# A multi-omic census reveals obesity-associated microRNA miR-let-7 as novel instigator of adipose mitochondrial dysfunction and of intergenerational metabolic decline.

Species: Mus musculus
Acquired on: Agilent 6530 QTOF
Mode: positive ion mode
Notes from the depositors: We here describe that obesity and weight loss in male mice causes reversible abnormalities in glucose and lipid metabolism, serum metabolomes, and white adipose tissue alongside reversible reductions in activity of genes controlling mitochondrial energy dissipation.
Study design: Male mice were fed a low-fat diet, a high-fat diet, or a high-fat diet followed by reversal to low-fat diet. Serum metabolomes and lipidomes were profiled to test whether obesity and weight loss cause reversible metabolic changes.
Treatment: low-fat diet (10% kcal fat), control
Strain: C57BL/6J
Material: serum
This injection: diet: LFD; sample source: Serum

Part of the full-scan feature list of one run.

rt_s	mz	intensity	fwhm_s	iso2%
564	459.272	1.2e3	4	-
564	263.073	9.2e2	2	-
564	103.131	8.5e2	11	-
564	294.181	7.8e2	13	-
564	145.080	1.9e3	3	-
564	443.307	1.3e3	4	-
564	501.167	1.2e3	11	-
564	455.311	1.2e3	4	-
565	178.122	1.2e3	12	-
565	104.107	2.0e3	7	-
565	150.027	8.3e2	14	-
565	276.170	8.2e2	10	-
565	900.444	7.4e2	13	-
565	107.968	7.2e2	2	-
566	1013.669	1.4e3	14	-
566	391.290	7.8e2	3	-
566	456.307	7.1e2	5	-
566	471.278	7.0e2	4	-
566	227.127	1.5e3	3	-
566	178.126	1.1e3	3	-
566	722.504	6.9e2	4	-
566	65.020	8.4e2	18	-
567	420.552	1.1e3	3	-
567	1014.674	1.0e3	10	-
567	442.870	7.1e2	3	-
567	915.426	8.5e2	4	-
568	306.897	1.2e3	4	-
568	195.122	7.7e2	15	-
568	501.162	1.3e3	3	-
568	145.112	9.7e2	2	-
568	346.137	7.6e2	3	-
568	352.339	6.9e2	8	-
569	238.907	6.8e2	7	-
569	943.992	2.3e3	71	-
569	100.183	1.0e3	20	-
569	284.912	8.5e2	3	-
569	899.433	8.9e2	3	-
569	420.547	8.6e2	4	-
569	263.079	8.5e2	10	-
569	140.068	8.4e2	9	-
570	279.150	2.4e3	7	-
570	112.017	1.6e3	10	-
570	346.129	9.0e2	2	-
570	211.946	1.1e3	4	-
570	124.086	7.9e2	13	-
570	142.991	4.2e3	5	-
570	85.941	1.7e3	9	-
570	187.089	1.7e3	3	-
570	190.977	1.5e3	4	-
570	147.979	1.4e3	6	-
570	86.949	8.3e2	4	-
571	111.021	3.1e3	9	-
571	124.965	2.9e3	9	-
571	92.504	2.3e3	9	-
571	318.851	8.1e2	4	-
571	102.961	7.5e2	6	-
571	114.956	7.3e2	5	-
571	69.994	4.0e3	8	-
571	100.959	2.8e3	8	-
571	92.006	2.0e3	8	-
571	70.993	2.0e3	4	-
571	217.104	1.6e3	6	-
571	87.937	7.2e2	10	-
571	91.008	2.8e3	10	-
571	280.149	1.1e3	7	-
571	126.962	1.1e3	4	-
571	118.085	1.0e3	4	-
571	93.504	7.3e2	6	-
572	223.989	3.2e3	12	-
572	346.135	9.3e2	5	-
572	334.911	7.5e2	6	-
572	458.276	2.2e3	23	-
572	291.890	3.9e3	6	68
572	295.885	1.3e3	2	-
572	521.242	1.2e3	9	-
572	459.274	1.1e3	6	-
572	352.343	8.1e2	6	-
572	274.908	6.8e2	4	-
573	145.080	1.7e3	6	-
573	250.862	1.1e3	6	-
573	443.308	1.1e3	2	-
573	455.310	9.7e2	3	-
573	252.861	9.2e2	3	-
573	147.078	9.0e2	5	-
573	173.080	7.9e2	10	-
573	147.110	7.7e2	4	-
573	106.050	7.2e2	5	-
573	252.858	8.3e2	3	-
573	873.626	8.0e2	3	-
573	169.049	7.2e2	2	-
573	250.866	1.3e3	3	-
573	279.653	7.6e2	5	-
574	503.272	1.0e3	4	-
574	144.055	8.6e2	5	-
574	421.848	8.3e2	2	-
574	185.095	1.9e3	1	-
574	60.045	1.7e3	16	-
574	503.266	1.1e3	4	-
574	121.170	1.1e3	7	-
574	138.979	9.6e2	7	-
574	274.913	8.6e2	4	-
574	224.990	8.1e2	6	-
574	259.933	7.0e2	5	-
574	273.918	3.3e3	5	-
574	214.920	9.8e2	2	-
574	126.974	9.4e2	2	-
574	152.949	7.9e2	6	-
575	151.035	3.2e3	7	20
575	110.009	2.8e3	4	-
575	232.891	1.8e3	5	-
575	61.008	4.0e3	7	-
575	140.962	3.1e3	11	-
575	214.917	1.6e3	2	-
575	275.912	1.4e3	4	-
576	289.890	2.8e3	7	-
576	217.103	1.1e3	4	-
576	89.009	1.1e3	8	-
576	127.980	8.0e2	3	-
576	255.941	1.7e3	4	-
576	138.976	7.4e2	3	-
576	181.989	1.8e3	7	-
576	100.156	1.4e3	4	-
576	87.510	7.6e2	5	-
577	82.022	9.9e2	4	-
577	270.919	8.4e2	4	-
577	153.953	7.3e2	3	-
577	272.916	9.3e2	5	-
577	137.966	8.2e2	6	-
577	271.917	4.3e3	7	-
577	133.974	1.3e3	7	-
578	230.892	2.8e3	7	-
578	183.993	2.1e3	3	-
578	286.892	1.5e3	7	-
578	96.967	9.0e2	4	-
578	417.847	9.1e2	7	-
578	376.819	8.1e2	6	-
579	133.971	1.0e3	7	-
580	183.130	9.2e2	6	-
581	285.895	1.7e3	8	-
581	295.884	9.8e2	7	-
581	318.790	8.8e2	5	-
581	88.510	2.4e3	17	-
581	328.916	1.7e3	7	-
582	288.894	1.8e3	7	-
582	56.943	1.6e3	16	-
582	112.960	7.7e2	4	-
582	149.952	1.7e3	7	-
582	153.955	9.3e2	3	-
582	100.156	8.0e2	12	-
582	299.905	7.1e2	3	-
582	109.947	1.9e3	18	-
582	304.895	1.0e3	5	-
582	241.883	7.9e2	4	-
582	129.014	6.9e2	6	-
583	139.964	4.0e3	17	-
583	246.863	3.8e3	7	-
583	142.962	3.6e3	15	-
583	363.795	7.5e2	6	-
583	90.009	3.3e3	17	-
583	89.584	1.8e3	15	-
583	140.992	1.3e3	7	-
583	68.994	3.1e3	15	-
583	100.936	1.3e3	5	-
584	180.990	2.7e3	15	-
584	113.963	1.9e3	11	-
584	200.993	1.1e3	5	-
584	127.459	1.0e3	3	-
584	201.982	7.4e2	3	-
584	87.511	6.9e2	7	-
585	59.061	8.7e2	2	-
585	133.927	3.9e3	2	-
585	277.860	3.3e3	4	-
585	195.994	2.6e3	18	-
585	308.861	1.2e3	2	-
585	420.319	1.0e3	5	-
585	170.962	9.8e2	3	-
585	320.884	8.6e2	4	-
585	294.865	8.2e2	3	-
585	90.903	1.5e3	3	-
585	118.910	1.0e3	3	-
585	279.858	1.0e3	5	-
586	116.974	8.3e2	4	-
586	201.978	9.8e2	3	-
586	55.936	8.5e2	9	-
586	89.609	8.7e2	17	-
587	186.973	1.9e3	8	-
587	299.910	1.1e3	5	-
587	100.932	1.0e3	3	-
587	247.942	9.8e2	7	-
587	258.887	1.8e3	11	-
587	241.885	2.5e3	2	-
587	154.968	2.2e3	17	-
587	110.016	1.8e3	11	-
587	149.952	1.2e3	8	-
587	87.510	9.2e2	3	-
587	924.016	8.9e2	14	-
587	147.978	8.2e2	8	-
588	153.959	8.4e2	2	-
588	200.991	1.1e3	2	-
588	289.887	8.4e2	4	-
